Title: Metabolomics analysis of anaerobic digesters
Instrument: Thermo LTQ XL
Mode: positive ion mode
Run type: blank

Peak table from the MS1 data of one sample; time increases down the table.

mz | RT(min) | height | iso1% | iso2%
124.087 | 4.65 | 9.4e3 | - | -
452.394 | 4.65 | 8.6e3 | - | -
165.113 | 4.65 | 7.6e3 | - | -
60.044 | 4.67 | 3.5e5 | - | -
226.180 | 4.67 | 9.6e3 | - | -
252.019 | 4.67 | 6.8e3 | - | -
120.966 | 4.68 | 6.0e3 | - | -
380.337 | 4.68 | 4.9e3 | - | -
244.190 | 4.70 | 3.1e4 | 11 | -
325.073 | 4.70 | 1.0e4 | - | -
96.921 | 4.70 | 7.1e3 | - | -
138.077 | 4.70 | 5.2e3 | - | -
164.110 | 4.73 | 1.1e5 | - | -
81.044 | 4.73 | 6.7e3 | - | -
59.060 | 4.74 | 2.2e5 | - | -
350.326 | 4.74 | 1.0e4 | - | -
438.378 | 4.76 | 1.5e4 | - | -
60.044 | 4.79 | 3.3e5 | - | -
118.086 | 4.79 | 9.1e3 | - | -
104.992 | 4.79 | 6.2e3 | - | -
713.066 | 4.83 | 5.9e3 | - | -
210.993 | 4.83 | 5.5e3 | - | -
479.276 | 4.83 | 4.9e3 | - | -
364.342 | 4.84 | 6.6e3 | - | -
268.097 | 4.86 | 1.1e4 | - | -
286.120 | 4.94 | 1.5e4 | - | -
198.922 | 4.94 | 1.2e4 | - | -
424.362 | 4.94 | 8.9e3 | - | -
168.068 | 4.94 | 7.2e3 | - | -
112.050 | 4.94 | 6.2e3 | - | -
104.992 | 4.94 | 6.0e3 | - | -
178.880 | 4.95 | 4.9e3 | - | -
414.321 | 4.97 | 3.6e4 | - | -
526.430 | 4.97 | 1.4e4 | - | -
288.117 | 4.97 | 8.2e3 | - | -
435.250 | 4.97 | 6.1e3 | - | -
711.070 | 4.97 | 5.5e3 | - | -
66.149 | 4.97 | 5.1e3 | - | -
479.276 | 4.97 | 5.0e3 | - | -
286.108 | 4.98 | 1.5e4 | - | -
325.072 | 4.98 | 1.0e4 | - | -
96.921 | 4.98 | 9.5e3 | - | -
81.044 | 4.98 | 6.5e3 | - | -
380.337 | 4.98 | 5.5e3 | - | -
136.061 | 5.00 | 1.1e4 | - | -
512.414 | 5.00 | 7.0e3 | 43 | -
370.295 | 5.01 | 4.4e4 | - | -
210.079 | 5.01 | 7.7e3 | - | -
82.052 | 5.01 | 7.2e3 | - | -
164.110 | 5.03 | 1.6e5 | - | -
286.106 | 5.03 | 1.1e4 | - | -
503.376 | 5.03 | 6.7e3 | - | -
136.940 | 5.05 | 5.9e3 | - | -
609.176 | 5.05 | 5.8e3 | - | -
227.127 | 5.09 | 6.4e3 | - | -
95.023 | 5.09 | 5.8e3 | - | -
325.071 | 5.11 | 8.8e3 | - | -
164.110 | 5.13 | 1.7e5 | - | -
124.087 | 5.13 | 1.2e4 | - | -
483.408 | 5.13 | 6.4e3 | - | -
118.086 | 5.14 | 1.3e4 | - | -
286.107 | 5.16 | 1.7e4 | - | -
193.143 | 5.16 | 7.7e3 | - | -
715.063 | 5.16 | 5.0e3 | - | -
309.097 | 5.16 | 4.8e3 | - | -
100.112 | 5.19 | 6.1e3 | - | -
60.044 | 5.22 | 3.4e5 | - | -
59.060 | 5.22 | 2.9e5 | - | -
286.108 | 5.22 | 2.1e4 | - | -
105.042 | 5.22 | 1.5e4 | - | -
397.294 | 5.22 | 9.7e3 | - | -
540.446 | 5.22 | 6.6e3 | - | -
210.079 | 5.22 | 6.4e3 | - | -
380.336 | 5.24 | 5.3e3 | - | -
60.044 | 5.25 | 3.5e5 | - | -
268.097 | 5.25 | 1.5e4 | - | -
172.152 | 5.25 | 6.9e3 | - | -
123.940 | 5.25 | 5.3e3 | - | -
96.921 | 5.27 | 9.4e3 | - | -
81.044 | 5.27 | 6.3e3 | - | -
286.122 | 5.28 | 1.0e4 | - | -
59.060 | 5.30 | 2.9e5 | 1 | -
286.102 | 5.30 | 5.0e3 | - | -
556.440 | 5.31 | 5.9e3 | - | -
326.067 | 5.33 | 1.2e4 | - | -
503.376 | 5.33 | 5.3e3 | - | -
89.034 | 5.33 | 5.3e3 | - | -
123.940 | 5.35 | 5.2e3 | - | -
479.276 | 5.35 | 4.9e3 | - | -
391.285 | 5.39 | 8.6e3 | - | -
82.052 | 5.39 | 6.0e3 | - | -
60.044 | 5.41 | 3.4e5 | - | -
164.110 | 5.41 | 2.5e5 | - | -
136.061 | 5.42 | 1.1e4 | - | -
330.336 | 5.44 | 1.7e4 | - | -
268.096 | 5.44 | 1.1e4 | - | -
286.099 | 5.44 | 5.9e3 | - | -
570.456 | 5.46 | 8.6e3 | - | -
326.067 | 5.47 | 1.3e4 | - | -
468.388 | 5.47 | 9.8e3 | - | -
98.919 | 5.47 | 5.5e3 | - | -
152.959 | 5.50 | 1.2e4 | - | -
158.153 | 5.50 | 5.4e3 | - | -
325.072 | 5.52 | 1.7e4 | - | -
105.042 | 5.52 | 1.6e4 | - | -
131.081 | 5.52 | 1.0e4 | - | -
546.399 | 5.52 | 6.7e3 | - | -
371.298 | 5.53 | 1.2e4 | - | -
228.195 | 5.53 | 9.1e3 | - | -
95.060 | 5.53 | 5.9e3 | - | -
79.029 | 5.53 | 5.4e3 | - | -
146.980 | 5.55 | 1.1e4 | - | -
79.991 | 5.55 | 7.7e3 | - | -
286.099 | 5.56 | 8.5e3 | - | -
112.050 | 5.60 | 8.2e3 | - | -
114.091 | 5.61 | 1.8e4 | - | -
370.331 | 5.61 | 1.1e4 | - | -
89.034 | 5.63 | 5.1e3 | - | -
614.483 | 5.66 | 4.8e3 | - | -
423.995 | 5.67 | 1.1e4 | - | -
61.047 | 5.67 | 6.9e3 | - | -
190.050 | 5.69 | 4.8e3 | - | -
105.042 | 5.72 | 2.3e4 | - | -
125.070 | 5.72 | 5.0e3 | - | -
482.404 | 5.74 | 2.0e4 | - | -
286.122 | 5.74 | 1.7e4 | - | -
406.202 | 5.74 | 1.5e4 | - | -
288.117 | 5.74 | 1.5e4 | - | -
131.081 | 5.74 | 7.3e3 | - | -
199.188 | 5.74 | 6.8e3 | - | -
113.046 | 5.74 | 5.7e3 | - | -
408.367 | 5.75 | 6.0e3 | - | -
268.098 | 5.77 | 2.2e4 | 30 | -
227.128 | 5.77 | 6.6e3 | - | -
224.185 | 5.77 | 5.2e3 | - | -
373.349 | 5.77 | 5.1e3 | - | -
81.520 | 5.78 | 5.3e3 | - | -
98.918 | 5.81 | 8.9e3 | - | -
239.105 | 5.81 | 6.0e3 | - | -
83.060 | 5.83 | 3.9e4 | - | -
165.113 | 5.84 | 2.0e4 | - | -
356.352 | 5.84 | 9.1e3 | - | -
286.098 | 5.84 | 9.0e3 | - | -
122.096 | 5.84 | 6.1e3 | - | -
80.993 | 5.86 | 1.4e4 | - | -
166.097 | 5.86 | 7.0e3 | - | -
129.076 | 5.86 | 6.2e3 | - | -
217.104 | 5.86 | 5.1e3 | - | -
284.221 | 5.87 | 8.0e3 | - | -
100.112 | 5.87 | 5.5e3 | - | -
288.117 | 5.89 | 1.5e4 | - | -
82.052 | 5.89 | 8.6e3 | - | -
288.121 | 5.89 | 5.4e3 | - | -
212.820 | 5.89 | 5.0e3 | - | -
210.079 | 5.91 | 7.1e3 | - | -
384.025 | 5.91 | 6.5e3 | - | -
95.024 | 5.91 | 4.8e3 | - | -
81.520 | 5.92 | 1.0e4 | - | -
479.276 | 5.92 | 6.2e3 | - | -
170.128 | 5.92 | 5.9e3 | - | -
81.987 | 5.94 | 7.0e4 | - | -
144.981 | 5.94 | 2.6e4 | - | -
268.103 | 5.94 | 2.4e4 | - | -
152.959 | 5.94 | 1.6e4 | - | -
168.933 | 5.94 | 1.5e4 | - | -
139.914 | 5.94 | 1.1e4 | - | -
275.277 | 5.94 | 8.8e3 | - | -
239.149 | 5.94 | 5.5e3 | - | -
166.974 | 5.95 | 2.0e4 | - | -
243.287 | 5.95 | 5.0e3 | - | -
60.044 | 5.97 | 3.4e5 | - | -
64.017 | 5.97 | 6.7e3 | - | -
483.408 | 5.97 | 6.4e3 | - | -
173.078 | 5.97 | 5.7e3 | - | -
79.029 | 5.97 | 5.1e3 | - | -
288.109 | 5.98 | 1.0e5 | 10 | -
325.072 | 5.98 | 2.3e4 | - | -
111.066 | 5.98 | 1.9e4 | - | -
571.219 | 5.98 | 1.5e4 | - | -
415.324 | 5.98 | 1.1e4 | - | -
358.367 | 5.98 | 1.0e4 | - | -
394.352 | 5.98 | 9.7e3 | - | -
199.038 | 5.98 | 5.1e3 | - | -
182.948 | 6.00 | 2.3e4 | - | -
206.024 | 6.00 | 9.4e3 | - | -
194.854 | 6.01 | 1.5e4 | - | -
113.045 | 6.01 | 6.3e3 | - | -
286.120 | 6.03 | 3.2e4 | - | -
286.108 | 6.03 | 3.2e4 | 12 | -
140.001 | 6.03 | 2.6e4 | - | -
286.105 | 6.03 | 2.2e4 | 18 | -
164.106 | 6.03 | 1.0e4 | - | -
309.098 | 6.03 | 8.3e3 | - | -
411.321 | 6.03 | 5.4e3 | - | -
286.121 | 6.04 | 1.9e4 | - | -
136.939 | 6.04 | 1.0e4 | - | -
286.254 | 6.04 | 6.0e3 | - | -
364.091 | 6.06 | 1.0e4 | - | -
553.208 | 6.07 | 1.5e4 | - | -
105.042 | 6.09 | 3.0e4 | - | -
